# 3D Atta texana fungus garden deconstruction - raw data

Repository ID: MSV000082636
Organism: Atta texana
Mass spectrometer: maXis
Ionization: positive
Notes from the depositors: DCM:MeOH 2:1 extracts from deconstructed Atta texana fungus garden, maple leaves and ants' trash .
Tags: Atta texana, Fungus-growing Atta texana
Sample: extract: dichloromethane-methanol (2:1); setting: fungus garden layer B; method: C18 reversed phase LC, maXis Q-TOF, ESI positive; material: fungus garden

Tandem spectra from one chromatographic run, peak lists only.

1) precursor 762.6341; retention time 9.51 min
(271.1805,0.152)
(273.1943,0.356)
(289.1904,0.138)
(306.1307,0.118)
(317.1783,0.162)
(345.1826,1.000)
(346.1819,0.246)
(363.1913,0.177)
(475.3076,0.085)
(747.5540,0.122)

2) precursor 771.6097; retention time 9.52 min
(182.0801,0.545)
(211.0617,0.285)
(228.0854,0.745)
(340.2148,0.211)
(358.2234,0.240)
(424.2691,0.229)
(442.2768,0.234)
(554.4048,0.408)
(666.5294,1.000)
(667.5343,0.434)

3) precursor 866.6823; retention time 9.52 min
(277.1550,0.305)
(305.1500,0.735)
(323.1602,0.652)
(417.2716,0.275)
(435.2841,1.000)
(547.4081,0.428)
(565.4152,0.298)
(607.4302,0.788)
(649.4798,0.285)
(761.6031,0.495)

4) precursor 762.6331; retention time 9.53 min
(184.0734,0.127)
(260.1263,0.107)
(273.1974,0.393)
(289.1896,0.101)
(306.1334,0.223)
(317.1825,0.265)
(345.1825,1.000)
(346.1861,0.192)
(363.1884,0.204)
(377.2456,0.087)

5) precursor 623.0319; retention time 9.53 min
(331.9540,0.175)
(393.9718,0.400)
(413.9772,0.181)
(455.9881,0.319)
(475.9902,0.222)
(477.9863,0.386)
(540.0061,1.000)
(541.0133,0.151)
(558.0170,0.389)
(623.0345,1.000)

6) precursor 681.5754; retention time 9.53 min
(190.1228,0.352)
(192.1354,0.185)
(216.1021,0.127)
(234.1109,0.151)
(236.1286,0.123)
(262.1058,1.000)
(263.1093,0.225)
(264.1202,0.138)
(280.1185,0.392)
(282.1327,0.218)

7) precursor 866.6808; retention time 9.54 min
(305.1489,0.646)
(306.1522,0.271)
(323.1617,0.892)
(389.2796,0.279)
(435.2842,1.000)
(477.2951,0.280)
(547.4078,0.563)
(565.4226,0.456)
(607.4299,0.670)
(761.6046,0.354)

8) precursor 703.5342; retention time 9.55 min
(177.0886,1.000)
(178.0929,0.035)
(193.1174,0.233)
(265.1781,0.487)
(266.1816,0.078)
(337.2348,0.395)
(338.2352,0.059)
(353.2581,0.052)
(425.3236,0.102)
(438.2899,0.031)

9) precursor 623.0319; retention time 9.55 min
(331.9580,0.149)
(351.9622,0.145)
(393.9726,0.233)
(415.9711,0.152)
(455.9946,0.137)
(475.9948,0.155)
(477.9915,0.453)
(540.0086,1.000)
(558.0119,0.305)
(623.0363,0.900)

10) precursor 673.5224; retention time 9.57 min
(165.0902,0.201)
(177.0876,1.000)
(178.0890,0.081)
(181.1216,0.079)
(193.1188,0.311)
(265.1771,0.261)
(337.2332,0.369)
(338.2359,0.071)
(425.3221,0.037)
(497.3814,0.064)

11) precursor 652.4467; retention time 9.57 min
(439.2044,0.347)
(440.2024,0.084)
(495.2662,1.000)
(496.2686,0.321)
(551.3286,0.497)
(552.3314,0.164)
(607.3858,0.192)
(608.4010,0.078)
(649.4695,0.082)
(650.4794,0.067)

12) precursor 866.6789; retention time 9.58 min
(277.1548,0.422)
(305.1503,0.471)
(435.2897,0.638)
(547.4070,0.483)
(565.4180,0.494)
(575.4062,0.443)
(607.4294,1.000)
(608.4245,0.413)
(761.5987,0.912)
(762.6107,0.420)

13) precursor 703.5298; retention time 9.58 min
(177.0874,1.000)
(193.1206,0.315)
(265.1793,0.447)
(266.1794,0.165)
(337.2370,0.399)
(338.2332,0.193)
(362.1977,0.084)
(425.3035,0.085)
(594.3920,0.135)
(595.4058,0.073)

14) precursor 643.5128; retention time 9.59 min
(177.0879,1.000)
(178.0892,0.107)
(193.1192,0.469)
(194.1206,0.049)
(265.1771,0.036)
(337.2329,0.371)
(338.2348,0.061)
(353.2643,0.049)
(497.3760,0.111)
(498.3834,0.036)

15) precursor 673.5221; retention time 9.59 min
(177.0878,1.000)
(178.0917,0.058)
(193.1202,0.314)
(265.1767,0.186)
(266.1819,0.027)
(337.2321,0.355)
(338.2368,0.069)
(353.2638,0.031)
(425.3297,0.040)
(497.3783,0.082)

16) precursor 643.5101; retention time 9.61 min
(177.0883,1.000)
(178.0912,0.081)
(193.1194,0.529)
(194.1210,0.030)
(265.1761,0.044)
(337.2333,0.307)
(338.2373,0.058)
(353.2663,0.027)
(497.3798,0.083)
(498.3860,0.032)

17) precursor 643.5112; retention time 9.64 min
(177.0870,1.000)
(178.0972,0.068)
(179.0995,0.037)
(193.1196,0.832)
(233.0788,0.057)
(337.2330,0.352)
(338.2385,0.126)
(353.2595,0.091)
(497.3756,0.173)
(498.3872,0.100)

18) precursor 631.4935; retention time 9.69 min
(418.2484,0.285)
(419.2525,0.109)
(474.3124,1.000)
(475.3133,0.440)
(476.3228,0.081)
(530.3743,0.776)
(531.3794,0.339)
(586.4374,0.468)
(587.4386,0.198)
(588.4523,0.049)

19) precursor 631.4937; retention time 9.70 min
(362.1889,0.044)
(418.2489,0.291)
(419.2527,0.089)
(474.3112,1.000)
(475.3153,0.302)
(476.3149,0.048)
(530.3748,0.617)
(531.3771,0.205)
(586.4357,0.288)
(587.4425,0.105)

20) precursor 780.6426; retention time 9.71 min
(251.1411,0.084)
(279.1317,0.191)
(297.1470,0.100)
(363.2617,0.095)
(391.2578,1.000)
(392.2610,0.228)
(409.2690,0.260)
(521.3923,0.504)
(522.3926,0.140)
(735.5889,0.213)

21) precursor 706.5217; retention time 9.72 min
(306.1398,0.089)
(344.1909,0.140)
(464.2629,0.107)
(474.3225,0.130)
(482.2735,0.223)
(550.4099,0.137)
(594.3952,0.309)
(595.4096,0.181)
(604.4630,0.089)
(706.5221,1.000)

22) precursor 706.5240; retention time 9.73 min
(260.1208,0.192)
(262.1393,0.113)
(288.1194,0.171)
(316.1837,0.109)
(362.1952,0.172)
(482.2771,0.123)
(548.3862,0.128)
(594.3979,0.404)
(595.4058,0.115)
(706.5239,1.000)

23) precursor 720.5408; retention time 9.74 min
(234.1451,0.146)
(262.1463,0.192)
(306.1389,0.105)
(347.2708,0.105)
(392.2826,0.201)
(452.2964,0.654)
(564.4354,0.195)
(608.4138,0.283)
(609.4267,0.108)
(720.5377,1.000)

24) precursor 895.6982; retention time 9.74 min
(290.1720,0.181)
(316.1508,0.355)
(344.1411,0.229)
(352.1772,0.183)
(360.1404,0.243)
(362.1578,0.822)
(363.1606,0.296)
(380.1686,1.000)
(436.2359,0.301)
(895.6920,0.227)

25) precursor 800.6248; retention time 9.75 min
(221.0821,0.378)
(239.0887,0.208)
(265.0696,0.238)
(267.0861,1.000)
(268.0972,0.132)
(283.0775,0.215)
(285.0964,0.807)
(291.1627,0.099)
(341.1626,0.182)
(350.1921,0.144)

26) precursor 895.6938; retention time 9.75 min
(316.1548,0.172)
(360.1430,0.321)
(361.1508,0.145)
(362.1582,0.762)
(363.1650,0.216)
(378.1677,0.153)
(380.1696,1.000)
(381.1737,0.151)
(436.2313,0.367)
(437.2354,0.159)

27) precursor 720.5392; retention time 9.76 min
(280.1517,0.113)
(324.1402,0.094)
(390.2650,0.095)
(436.2732,0.142)
(452.3037,0.199)
(496.2894,0.208)
(564.4279,0.121)
(608.4114,0.372)
(609.4095,0.117)
(720.5381,1.000)

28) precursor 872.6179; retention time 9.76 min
(362.1583,0.105)
(380.1632,0.078)
(533.2623,0.060)
(592.2628,0.065)
(593.2700,0.081)
(593.2997,0.070)
(812.5917,0.116)
(813.5948,0.076)
(870.6135,0.123)
(872.6155,1.000)

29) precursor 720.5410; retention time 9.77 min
(278.1394,0.205)
(324.1448,0.237)
(390.2607,0.170)
(436.2723,0.304)
(496.2913,0.512)
(497.2937,0.208)
(548.4036,0.107)
(608.4146,0.688)
(609.4214,0.203)
(720.5394,1.000)

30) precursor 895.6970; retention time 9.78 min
(316.1516,0.180)
(334.1658,0.142)
(344.1492,0.131)
(360.1454,0.152)
(362.1583,1.000)
(363.1628,0.397)
(380.1709,0.776)
(381.1772,0.204)
(436.2333,0.336)
(895.7002,0.192)

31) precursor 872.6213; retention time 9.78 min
(362.1546,0.126)
(380.1709,0.103)
(588.3624,0.052)
(700.4708,0.057)
(760.5023,0.077)
(810.5792,0.056)
(812.5976,0.076)
(813.6135,0.050)
(870.6038,0.104)
(872.6221,1.000)

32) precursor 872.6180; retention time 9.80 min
(295.1205,0.071)
(362.1591,0.185)
(363.1625,0.101)
(380.1709,0.125)
(381.1736,0.097)
(703.5217,0.068)
(812.6043,0.205)
(813.6185,0.113)
(870.6115,0.145)
(872.6216,1.000)

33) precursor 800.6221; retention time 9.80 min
(221.0782,0.182)
(249.0741,0.357)
(265.0671,0.357)
(266.0720,0.137)
(267.0853,1.000)
(268.0896,0.277)
(283.0825,0.259)
(285.0936,0.530)
(286.0957,0.163)
(410.2484,0.153)

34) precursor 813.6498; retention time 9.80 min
(350.1964,0.868)
(368.2070,0.448)
(396.2772,0.322)
(424.2675,0.889)
(442.2828,0.306)
(480.3332,1.000)
(481.3351,0.399)
(554.4020,0.845)
(555.4077,0.400)
(610.4630,0.239)

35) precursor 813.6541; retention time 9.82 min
(350.1951,0.703)
(368.2059,0.347)
(396.2735,0.308)
(424.2681,1.000)
(425.2761,0.301)
(442.2817,0.206)
(480.3310,0.955)
(481.3339,0.274)
(554.4029,0.758)
(610.4698,0.289)

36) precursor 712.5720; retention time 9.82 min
(150.0601,0.075)
(177.0546,0.126)
(193.0490,0.076)
(195.0652,0.105)
(221.0455,0.289)
(239.0528,1.000)
(240.0561,0.194)
(257.0626,0.095)
(295.1151,0.150)
(313.1293,0.088)

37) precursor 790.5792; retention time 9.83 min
(184.0694,0.072)
(348.1856,0.075)
(376.1758,0.078)
(548.3901,0.071)
(619.4296,0.120)
(678.4537,0.078)
(786.5871,0.121)
(787.5900,0.104)
(788.5636,0.071)
(790.5778,1.000)

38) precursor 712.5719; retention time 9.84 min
(149.0607,0.139)
(177.0531,0.061)
(195.0631,0.081)
(221.0440,0.137)
(239.0538,1.000)
(240.0596,0.076)
(257.0652,0.129)
(295.1143,0.120)
(296.1284,0.039)
(313.1271,0.069)

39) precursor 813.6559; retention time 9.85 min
(294.1314,0.267)
(350.1978,0.411)
(368.2059,0.239)
(424.2693,1.000)
(425.2750,0.318)
(442.2832,0.331)
(480.3313,0.801)
(481.3353,0.240)
(554.4041,0.658)
(555.4042,0.249)

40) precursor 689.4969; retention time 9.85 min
(195.0708,0.023)
(223.0587,0.031)
(239.0622,0.028)
(240.0539,0.023)
(465.2449,0.074)
(503.2796,0.021)
(577.3754,0.277)
(578.3845,0.107)
(579.3826,0.039)
(689.4934,1.000)

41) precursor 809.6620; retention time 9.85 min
(244.1346,0.184)
(246.1479,0.293)
(290.1409,0.516)
(334.1262,0.240)
(336.1438,1.000)
(337.1463,0.287)
(350.1940,0.336)
(424.2689,0.665)
(480.3301,0.239)
(554.4070,0.338)

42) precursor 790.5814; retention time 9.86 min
(348.1803,0.197)
(376.1751,0.354)
(377.1786,0.137)
(394.1911,0.148)
(675.4695,0.145)
(679.4485,0.156)
(786.5854,0.361)
(787.5929,0.402)
(788.5903,0.273)
(790.5837,1.000)

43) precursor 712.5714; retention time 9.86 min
(149.0590,0.263)
(177.0534,0.194)
(193.0494,0.091)
(195.0635,0.099)
(221.0451,0.378)
(239.0557,1.000)
(240.0585,0.093)
(241.0704,0.200)
(257.0681,0.175)
(313.1270,0.205)

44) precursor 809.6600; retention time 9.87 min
(244.1331,0.278)
(246.1463,0.447)
(290.1396,0.516)
(318.1335,0.214)
(336.1450,1.000)
(337.1474,0.216)
(392.2065,0.260)
(424.2702,0.455)
(480.3310,0.179)
(554.4119,0.204)

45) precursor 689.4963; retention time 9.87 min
(169.0487,0.049)
(195.0603,0.067)
(197.0858,0.053)
(223.0588,0.053)
(241.0739,0.154)
(465.2474,0.106)
(577.3691,0.332)
(578.3766,0.047)
(579.3818,0.130)
(689.4962,1.000)

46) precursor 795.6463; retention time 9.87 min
(232.1288,0.174)
(250.1423,0.259)
(276.1237,0.159)
(278.1394,0.882)
(279.1385,0.198)
(304.1203,0.151)
(322.1276,1.000)
(323.1341,0.222)
(340.1429,0.290)
(396.1998,0.179)

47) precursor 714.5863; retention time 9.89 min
(169.0503,0.235)
(169.0879,0.131)
(179.0714,0.171)
(195.0689,0.201)
(197.0843,0.292)
(221.0462,0.418)
(223.0611,0.214)
(239.0558,0.454)
(241.0730,1.000)
(242.0763,0.226)

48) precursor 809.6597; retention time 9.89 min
(169.0530,0.173)
(244.1357,0.163)
(246.1492,0.209)
(290.1391,0.431)
(316.1172,0.151)
(318.1321,0.240)
(336.1459,1.000)
(337.1462,0.167)
(392.2107,0.222)
(424.2722,0.205)

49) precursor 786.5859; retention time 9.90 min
(197.0789,0.036)
(393.2644,0.029)
(562.3411,0.049)
(563.3524,0.028)
(672.4573,0.063)
(674.4645,0.147)
(675.4661,0.088)
(680.5388,0.031)
(784.5640,0.150)
(786.5901,1.000)

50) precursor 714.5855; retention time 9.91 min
(151.0750,0.135)
(169.0486,0.187)
(195.0638,0.228)
(197.0836,0.249)
(221.0440,0.369)
(223.0595,0.172)
(239.0555,0.221)
(241.0702,1.000)
(242.0727,0.096)
(297.1342,0.086)

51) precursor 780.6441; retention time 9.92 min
(279.1357,0.167)
(391.2585,1.000)
(392.2623,0.229)
(409.2701,0.364)
(410.2685,0.104)
(521.3959,0.535)
(522.3968,0.212)
(651.5283,0.103)
(735.5875,0.195)
(736.5885,0.116)

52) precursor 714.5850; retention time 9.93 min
(169.0468,0.175)
(195.0650,0.203)
(197.0802,0.315)
(221.0438,0.896)
(222.0487,0.149)
(223.0607,0.215)
(239.0535,0.468)
(241.0687,1.000)
(257.0629,0.132)
(297.1312,0.161)

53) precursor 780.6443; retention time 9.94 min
(279.1371,0.241)
(290.1347,0.135)
(336.1489,0.167)
(391.2569,1.000)
(392.2628,0.308)
(409.2691,0.524)
(521.3953,0.734)
(522.3990,0.273)
(651.5305,0.157)
(735.5855,0.206)

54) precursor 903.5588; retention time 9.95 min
(520.2450,0.514)
(549.2698,0.282)
(591.2582,0.980)
(592.2583,0.481)
(593.2681,0.668)
(594.2768,0.245)
(609.2648,0.481)
(625.2570,0.301)
(801.4531,0.273)
(903.5565,1.000)

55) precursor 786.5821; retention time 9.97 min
(137.1345,0.054)
(173.1577,0.076)
(184.0683,0.097)
(231.1933,0.069)
(351.2204,0.051)
(411.3586,0.072)
(562.3361,0.055)
(674.4474,0.224)
(784.5730,0.307)
(786.5825,1.000)

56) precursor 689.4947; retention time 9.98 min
(149.0569,0.035)
(241.0718,0.081)
(242.0695,0.051)
(353.1175,0.060)
(465.2484,0.136)
(466.2465,0.042)
(577.3669,0.257)
(578.3658,0.083)
(579.3841,0.127)
(689.4965,1.000)

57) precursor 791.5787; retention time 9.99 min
(117.0854,0.477)
(173.1571,0.443)
(198.9726,0.550)
(279.0871,0.607)
(281.1137,0.382)
(436.2603,0.580)
(548.3916,0.958)
(549.3930,0.546)
(678.4531,1.000)
(679.4495,0.618)

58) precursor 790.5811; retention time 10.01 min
(113.1097,0.068)
(181.0917,0.060)
(184.0754,0.062)
(256.1785,0.063)
(333.1374,0.062)
(437.2088,0.059)
(548.3925,0.180)
(678.4459,0.099)
(679.4482,0.076)
(790.5798,1.000)

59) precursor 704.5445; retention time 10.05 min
(190.1218,0.626)
(245.1164,0.312)
(286.1429,0.711)
(304.1532,0.787)
(322.1629,1.000)
(323.1692,0.189)
(350.1595,0.358)
(434.2890,0.545)
(462.2823,0.455)
(704.5418,0.309)

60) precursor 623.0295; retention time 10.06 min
(239.0950,0.163)
(353.9622,0.151)
(393.9708,0.218)
(415.9694,0.148)
(475.9879,0.232)
(477.9904,0.429)
(540.0071,1.000)
(541.0146,0.147)
(558.0203,0.443)
(623.0337,0.682)

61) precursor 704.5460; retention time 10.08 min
(190.1222,0.528)
(245.1177,0.336)
(286.1422,0.839)
(304.1531,0.604)
(305.1569,0.200)
(322.1651,1.000)
(350.1595,0.510)
(434.2904,0.482)
(462.2802,0.372)
(704.5393,0.277)

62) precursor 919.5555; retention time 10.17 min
(561.2041,0.282)
(593.2797,0.445)
(621.2344,0.711)
(622.2326,0.315)
(639.2422,0.354)
(673.3024,0.345)
(691.3060,1.000)
(692.3072,0.515)
(903.5561,0.422)
(919.5505,0.609)

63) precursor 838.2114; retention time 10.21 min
(167.0551,0.553)
(239.0945,0.805)
(240.0955,0.454)
(299.0614,0.671)
(300.0625,0.586)
(301.0593,0.651)
(355.0692,0.902)
(356.0702,0.768)
(357.0678,1.000)
(358.0663,0.450)

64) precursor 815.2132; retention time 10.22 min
(167.0542,0.457)
(225.0423,0.280)
(239.0939,0.858)
(285.0064,0.573)
(299.0623,1.000)
(300.0605,0.392)
(355.0699,0.927)
(356.0708,0.324)
(359.0272,0.480)
(415.0331,0.231)

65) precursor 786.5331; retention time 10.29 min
(123.0943,0.141)
(124.0875,1.000)
(125.0861,0.254)
(470.3586,0.041)
(495.2712,0.087)
(551.3361,0.104)
(552.3448,0.068)
(607.3923,0.181)
(608.3990,0.068)
(663.4352,0.056)

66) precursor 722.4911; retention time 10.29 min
(439.2057,0.093)
(495.2686,0.500)
(496.2737,0.100)
(551.3252,0.441)
(552.3206,0.220)
(607.3906,0.323)
(608.3978,0.165)
(609.3967,0.110)
(663.4551,0.128)
(685.4339,1.000)

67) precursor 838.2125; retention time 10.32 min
(167.0556,0.545)
(239.0942,0.845)
(241.0925,0.408)
(299.0610,0.884)
(300.0627,0.511)
(301.0594,0.678)
(355.0688,0.788)
(356.0696,0.697)
(357.0677,1.000)
(358.0690,0.429)

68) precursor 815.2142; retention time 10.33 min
(167.0533,0.574)
(225.0424,0.405)
(239.0932,0.890)
(240.0940,0.268)
(299.0607,0.997)
(300.0612,0.344)
(355.0676,1.000)
(356.0721,0.741)
(359.0293,0.531)
(415.0399,0.283)

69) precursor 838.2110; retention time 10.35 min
(167.0553,0.578)
(239.0949,1.000)
(241.0926,0.456)
(299.0621,0.961)
(300.0626,0.482)
(301.0583,0.508)
(355.0698,0.999)
(356.0687,0.826)
(357.0679,0.978)
(361.0262,0.385)

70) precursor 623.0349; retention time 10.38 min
(331.9573,0.136)
(351.9636,0.117)
(393.9713,0.247)
(415.9759,0.136)
(455.9891,0.120)
(477.9910,0.414)
(540.0069,0.825)
(541.0132,0.180)
(558.0194,0.254)
(623.0341,1.000)

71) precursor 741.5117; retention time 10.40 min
(147.1187,0.042)
(267.0835,0.065)
(342.1762,0.041)
(350.2452,0.042)
(352.2437,0.048)
(391.2748,0.040)
(434.3160,0.046)
(482.3823,0.052)
(551.4871,0.044)
(741.5126,1.000)

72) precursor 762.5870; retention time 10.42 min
(336.2164,0.167)
(382.2184,0.123)
(392.2795,0.089)
(448.3430,0.156)
(494.3443,0.284)
(606.4700,0.492)
(607.4813,0.161)
(650.4619,0.172)
(651.4678,0.121)
(762.5875,1.000)

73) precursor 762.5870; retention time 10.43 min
(336.2172,0.356)
(382.2225,0.209)
(448.3383,0.246)
(492.3323,0.120)
(494.3457,0.245)
(604.4499,0.132)
(606.4713,0.172)
(607.4749,0.176)
(650.4656,0.371)
(762.5879,1.000)

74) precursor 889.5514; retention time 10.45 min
(551.2223,0.573)
(593.2788,0.343)
(594.2853,0.187)
(610.2491,0.316)
(611.2503,1.000)
(612.2476,0.351)
(885.6522,0.320)
(886.6608,0.177)
(887.5688,0.300)
(889.5588,0.513)

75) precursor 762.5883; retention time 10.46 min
(336.2150,0.409)
(380.2042,0.154)
(382.2239,0.163)
(448.3368,0.284)
(494.3419,0.266)
(604.4593,0.140)
(606.4725,0.259)
(650.4583,0.138)
(651.4698,0.164)
(762.5795,1.000)

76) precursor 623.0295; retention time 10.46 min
(393.9663,0.280)
(413.9745,0.188)
(416.9502,0.221)
(455.9872,0.431)
(475.9920,0.194)
(477.9890,0.424)
(540.0062,0.912)
(541.0091,0.283)
(558.0159,0.347)
(623.0340,1.000)

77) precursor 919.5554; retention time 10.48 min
(506.2617,0.174)
(519.2708,0.186)
(536.2366,0.177)
(563.2656,0.245)
(578.2838,0.500)
(579.2880,0.181)
(622.2728,0.338)
(901.5398,0.278)
(902.5521,0.207)
(919.5514,1.000)

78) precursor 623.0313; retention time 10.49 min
(331.9512,0.244)
(333.9503,0.143)
(393.9682,0.388)
(413.9717,0.165)
(415.9753,0.265)
(477.9855,0.517)
(540.0051,1.000)
(541.0103,0.156)
(558.0176,0.322)
(623.0322,0.629)

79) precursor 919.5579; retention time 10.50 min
(477.2631,0.283)
(506.2665,0.290)
(518.2315,0.280)
(563.2640,0.447)
(578.2889,0.580)
(579.2932,0.270)
(622.2784,0.482)
(651.2846,0.285)
(902.5470,0.303)
(919.5593,1.000)

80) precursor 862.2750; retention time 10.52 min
(168.0545,0.025)
(237.0781,1.000)
(238.0834,0.224)
(239.0732,0.122)
(299.0627,0.066)
(311.1030,0.042)
(312.1014,0.029)
(355.0692,0.042)
(385.1138,0.036)
(583.2197,0.031)

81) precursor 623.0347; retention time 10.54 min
(290.9398,0.127)
(331.9544,0.137)
(393.9628,0.141)
(415.9686,0.152)
(475.9985,0.119)
(477.9945,0.179)
(540.0040,0.743)
(558.0243,0.176)
(621.4139,0.121)
(623.0319,1.000)

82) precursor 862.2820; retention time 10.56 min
(225.0404,0.033)
(237.0783,1.000)
(238.0791,0.181)
(239.0773,0.122)
(299.0571,0.036)
(311.0951,0.042)
(312.1088,0.027)
(355.0660,0.026)

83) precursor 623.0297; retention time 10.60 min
(393.9702,0.165)
(413.9762,0.226)
(455.9814,0.349)
(475.9881,0.153)
(477.9832,0.294)
(538.0172,0.125)
(540.0054,0.977)
(541.0126,0.125)
(558.0164,0.309)
(623.0364,1.000)

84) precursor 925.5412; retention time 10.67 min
(527.2090,0.382)
(542.2275,0.915)
(551.2379,0.274)
(597.2467,0.208)
(627.2628,0.333)
(628.2643,0.563)
(629.2614,0.265)
(907.5272,0.316)
(908.5227,0.287)
(925.5392,1.000)

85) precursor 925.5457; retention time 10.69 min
(539.2463,0.302)
(542.2290,0.697)
(543.2319,0.375)
(551.2415,0.267)
(597.2510,0.403)
(627.2628,0.398)
(628.2647,1.000)
(629.2675,0.376)
(907.5402,0.515)
(925.5438,0.979)

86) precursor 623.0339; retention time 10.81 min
(289.9479,0.314)
(331.9550,0.277)
(351.9602,0.204)
(393.9738,0.420)
(455.9890,0.378)
(475.9965,0.498)
(477.9862,0.637)
(540.0001,0.920)
(558.0250,0.383)
(623.0286,1.000)

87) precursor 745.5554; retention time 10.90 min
(194.9959,0.050)
(203.1873,0.053)
(230.0293,0.066)
(300.0645,0.051)
(360.0355,0.049)
(521.2916,0.074)
(633.4275,0.286)
(634.4310,0.116)
(743.6497,0.061)
(745.5579,1.000)

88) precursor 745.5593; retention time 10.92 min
(135.1195,0.059)
(195.0001,0.094)
(521.3033,0.086)
(625.5457,0.057)
(633.4376,0.239)
(634.4358,0.152)
(742.5405,0.065)
(743.5546,0.065)
(743.6140,0.083)
(745.5576,1.000)

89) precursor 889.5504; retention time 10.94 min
(533.2184,0.183)
(534.2231,0.074)
(550.2250,0.076)
(561.2184,0.083)
(593.2377,1.000)
(594.2420,0.514)
(595.2416,0.193)
(611.2514,0.389)
(612.2557,0.123)
(887.5709,0.153)

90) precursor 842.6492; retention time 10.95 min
(281.1087,0.072)
(291.1749,0.062)
(301.0558,0.057)
(445.3605,0.057)
(618.4091,0.061)
(728.5144,0.079)
(730.5048,0.150)
(730.5466,0.114)
(840.6555,0.126)
(842.6466,1.000)

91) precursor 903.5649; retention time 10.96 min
(492.2578,0.189)
(519.2482,0.269)
(520.2451,0.641)
(521.2424,0.169)
(547.2711,0.316)
(593.2856,0.288)
(606.2809,1.000)
(607.2811,0.346)
(635.2770,0.174)
(903.5555,0.588)

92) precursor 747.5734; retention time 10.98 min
(195.0014,0.050)
(411.1996,0.030)
(523.3291,0.093)
(524.3350,0.023)
(633.4272,0.108)
(634.4398,0.038)
(635.4398,0.173)
(636.4557,0.095)
(745.5676,0.179)
(747.5681,1.000)

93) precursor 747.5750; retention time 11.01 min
(195.0018,0.027)
(521.3071,0.036)
(523.3163,0.058)
(524.3306,0.026)
(633.4269,0.050)
(634.4428,0.032)
(635.4548,0.176)
(636.4645,0.070)
(745.5603,0.137)
(747.5711,1.000)

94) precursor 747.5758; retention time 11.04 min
(135.0817,0.037)
(391.1674,0.041)
(409.1883,0.089)
(521.3066,0.144)
(633.4318,0.240)
(634.4375,0.070)
(635.4549,0.111)
(678.5621,0.041)
(745.5551,1.000)
(747.5763,0.859)

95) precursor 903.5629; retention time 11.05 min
(575.2661,0.842)
(576.2685,0.428)
(591.2644,0.305)
(607.2556,0.813)
(625.2706,0.365)
(661.3063,0.555)
(662.3124,0.287)
(885.5559,0.997)
(886.5640,0.685)
(903.5704,1.000)

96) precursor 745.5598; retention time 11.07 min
(194.9994,0.152)
(241.0639,0.118)
(521.3171,0.122)
(523.3371,0.125)
(633.4387,0.548)
(634.4406,0.116)
(635.4523,0.536)
(743.4845,0.131)
(743.5286,0.089)
(745.5536,1.000)

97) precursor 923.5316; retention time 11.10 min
(551.2068,0.214)
(552.2020,0.170)
(553.2256,0.076)
(569.2175,0.070)
(601.2475,0.084)
(629.2202,0.063)
(645.2294,1.000)
(646.2340,0.354)
(647.2432,0.086)
(923.5317,0.245)

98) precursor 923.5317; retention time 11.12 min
(552.2050,0.095)
(569.2127,0.135)
(595.1989,0.099)
(601.2451,0.100)
(602.2429,0.101)
(627.2228,0.209)
(645.2324,1.000)
(646.2389,0.391)
(647.2492,0.102)
(923.5250,0.298)

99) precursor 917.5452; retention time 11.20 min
(589.4958,0.069)
(607.2679,0.070)
(621.2311,0.651)
(622.2117,0.204)
(622.2587,0.109)
(639.2421,1.000)
(640.2390,0.415)
(641.2485,0.125)
(643.2181,0.080)
(917.5446,0.145)

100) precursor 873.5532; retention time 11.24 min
(239.0986,0.037)
(503.2416,0.133)
(535.2328,0.558)
(536.2361,0.284)
(537.2255,0.041)
(594.2484,0.249)
(595.2534,1.000)
(596.2571,0.396)
(597.2551,0.055)
(873.5469,0.539)

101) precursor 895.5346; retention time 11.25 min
(188.9740,0.031)
(195.1055,0.030)
(541.2165,1.000)
(542.2239,0.368)
(616.2361,0.044)
(617.2269,0.208)
(618.2305,0.147)
(619.2361,0.029)
(891.5844,0.029)
(895.5353,0.171)

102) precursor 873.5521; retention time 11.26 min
(480.3296,0.027)
(503.2473,0.031)
(535.2325,0.527)
(536.2364,0.236)
(537.2363,0.037)
(594.2454,0.226)
(595.2548,1.000)
(596.2605,0.341)
(597.2567,0.059)
(873.5475,0.382)

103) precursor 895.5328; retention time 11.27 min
(540.2059,0.027)
(541.2218,1.000)
(542.2231,0.485)
(543.2269,0.043)
(616.2171,0.044)
(617.2400,0.236)
(618.2330,0.052)
(655.2576,0.032)
(891.5890,0.067)
(895.5253,0.158)

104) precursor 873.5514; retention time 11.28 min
(480.3366,0.036)
(481.3208,0.053)
(535.2321,0.612)
(536.2367,0.295)
(594.2466,0.281)
(595.2539,1.000)
(596.2584,0.342)
(597.2506,0.067)
(610.4599,0.049)
(873.5479,0.457)

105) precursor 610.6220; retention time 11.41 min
(281.2972,0.253)
(282.2779,1.000)
(283.2822,0.224)
(299.3021,0.343)
(300.3001,0.084)
(309.3244,0.198)
(310.3093,0.765)
(311.3095,0.266)
(327.3365,0.301)
(565.5674,0.113)

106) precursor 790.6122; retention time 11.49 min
(146.0161,0.054)
(176.0250,0.054)
(320.9906,0.085)
(420.2683,0.131)
(608.5306,0.054)
(705.5733,0.050)
(722.6274,1.000)
(723.6277,0.440)
(724.6279,0.115)
(725.6343,0.157)

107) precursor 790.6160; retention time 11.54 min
(106.0254,0.049)
(164.1171,0.045)
(198.9760,0.044)
(340.2820,0.047)
(420.2736,0.243)
(577.5306,0.080)
(722.6273,1.000)
(723.6371,0.319)
(723.8871,0.043)
(724.6337,0.101)

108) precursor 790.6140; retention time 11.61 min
(176.0688,0.063)
(184.0779,0.060)
(198.9764,0.078)
(420.2645,0.174)
(493.4117,0.059)
(545.3585,0.063)
(713.5342,0.059)
(722.6254,1.000)
(723.6373,0.378)
(724.6233,0.188)

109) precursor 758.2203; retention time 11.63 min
(167.0560,0.638)
(225.0420,0.285)
(239.0941,0.405)
(299.0618,1.000)
(355.0706,0.415)
(359.0275,0.678)
(360.0311,0.268)
(361.0246,0.241)
(415.0356,0.316)
(429.0906,0.246)

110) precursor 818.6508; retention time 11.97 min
(346.2755,0.101)
(392.2824,0.198)
(550.4086,0.330)
(551.4219,0.129)
(594.3982,0.131)
(660.5204,0.145)
(662.5377,0.182)
(663.5402,0.150)
(706.5244,0.114)
(818.6472,1.000)

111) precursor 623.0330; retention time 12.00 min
(393.9729,0.240)
(396.9697,0.200)
(413.9771,0.251)
(415.9671,0.212)
(455.9984,0.266)
(475.9972,0.266)
(477.9948,0.252)
(540.0069,0.793)
(558.0192,0.240)
(623.0302,1.000)

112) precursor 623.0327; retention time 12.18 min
(351.9575,0.127)
(393.9728,0.188)
(413.9777,0.182)
(415.9679,0.204)
(455.9869,0.164)
(475.9961,0.232)
(477.9879,0.341)
(540.0055,1.000)
(558.0154,0.278)
(623.0319,0.907)

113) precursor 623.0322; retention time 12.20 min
(331.9548,0.133)
(393.9689,0.185)
(413.9773,0.125)
(415.9779,0.128)
(455.9833,0.208)
(475.9923,0.231)
(477.9882,0.335)
(540.0072,0.909)
(558.0197,0.240)
(623.0346,1.000)

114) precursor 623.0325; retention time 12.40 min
(393.9693,0.247)
(413.9740,0.169)
(415.9726,0.159)
(455.9856,0.228)
(475.9911,0.222)
(477.9908,0.397)
(540.0048,1.000)
(541.0062,0.148)
(558.0139,0.346)
(623.0311,0.957)

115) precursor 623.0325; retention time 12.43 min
(393.9696,0.211)
(413.9747,0.121)
(415.9724,0.162)
(455.9874,0.218)
(475.9929,0.241)
(477.9868,0.351)
(540.0044,1.000)
(541.0077,0.110)
(558.0148,0.339)
(623.0304,0.998)

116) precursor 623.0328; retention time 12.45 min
(331.9531,0.137)
(393.9709,0.223)
(413.9764,0.163)
(415.9725,0.135)
(455.9893,0.210)
(475.9941,0.203)
(477.9889,0.383)
(540.0064,1.000)
(558.0146,0.351)
(623.0322,0.970)

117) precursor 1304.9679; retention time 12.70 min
(622.0327,0.208)
(683.9483,0.211)
(685.9326,0.100)
(701.9643,1.000)
(702.9750,0.206)
(703.9608,0.554)
(704.9713,0.098)
(711.9404,0.099)
(713.9500,0.085)
(1304.9583,0.238)

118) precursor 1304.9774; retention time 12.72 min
(266.8999,0.069)
(622.0318,0.203)
(683.9525,0.132)
(685.9537,0.153)
(701.9562,1.000)
(702.9664,0.115)
(703.9686,0.454)
(704.9570,0.080)
(711.9327,0.076)
(1304.9653,0.191)
